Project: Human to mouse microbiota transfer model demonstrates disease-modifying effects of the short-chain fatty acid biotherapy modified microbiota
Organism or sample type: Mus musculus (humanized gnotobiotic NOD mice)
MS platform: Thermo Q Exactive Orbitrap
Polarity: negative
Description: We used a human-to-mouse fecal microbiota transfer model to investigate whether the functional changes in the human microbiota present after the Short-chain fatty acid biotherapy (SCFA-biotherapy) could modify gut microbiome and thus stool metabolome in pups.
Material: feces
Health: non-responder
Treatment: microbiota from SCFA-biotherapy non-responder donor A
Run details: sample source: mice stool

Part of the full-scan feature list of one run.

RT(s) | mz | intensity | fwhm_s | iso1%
725 | 274.031 | 2.3e5 | 14 | -
726 | 231.087 | 1.6e6 | 36 | -
726 | 187.061 | 8.3e5 | 28 | -
726 | 140.035 | 3.9e5 | 18 | -
726 | 334.114 | 3.1e5 | 46 | -
726 | 199.072 | 2.3e5 | 17 | -
727 | 203.067 | 2.2e6 | 25 | -
727 | 775.397 | 2.6e5 | 19 | -
727 | 125.036 | 2.6e5 | 21 | -
727 | 202.082 | 2.5e5 | 35 | -
727 | 205.054 | 2.4e5 | 10 | -
728 | 244.046 | 1.6e6 | 14 | -
728 | 258.182 | 1.6e6 | 30 | -
728 | 316.116 | 9.2e5 | 21 | -
728 | 289.105 | 4.8e5 | 30 | -
728 | 160.040 | 3.4e5 | 18 | -
728 | 466.156 | 2.9e5 | 28 | -
728 | 207.039 | 2.9e5 | 14 | -
729 | 119.035 | 1.4e6 | 25 | -
729 | 131.035 | 7.6e5 | 42 | -
729 | 185.057 | 6.2e5 | 16 | -
729 | 274.105 | 3.8e5 | 19 | -
729 | 241.083 | 2.6e5 | 12 | -
729 | 324.071 | 2.3e5 | 25 | -
730 | 239.103 | 5.9e5 | 15 | -
730 | 233.028 | 4.0e5 | 17 | -
730 | 372.025 | 3.4e5 | 18 | -
730 | 149.061 | 3.2e5 | 9 | -
730 | 206.075 | 2.3e5 | 14 | -
730 | 203.092 | 8.5e5 | 42 | -
730 | 302.107 | 7.9e5 | 16 | -
730 | 324.102 | 7.9e5 | 33 | -
730 | 243.124 | 6.7e5 | 47 | -
730 | 400.867 | 3.5e5 | 25 | -
730 | 515.199 | 2.9e5 | 54 | -
730 | 370.134 | 2.7e5 | 24 | -
730 | 378.140 | 2.7e5 | 23 | -
730 | 395.119 | 2.6e5 | 22 | -
730 | 263.037 | 2.4e5 | 9 | -
731 | 277.116 | 8.5e5 | 15 | -
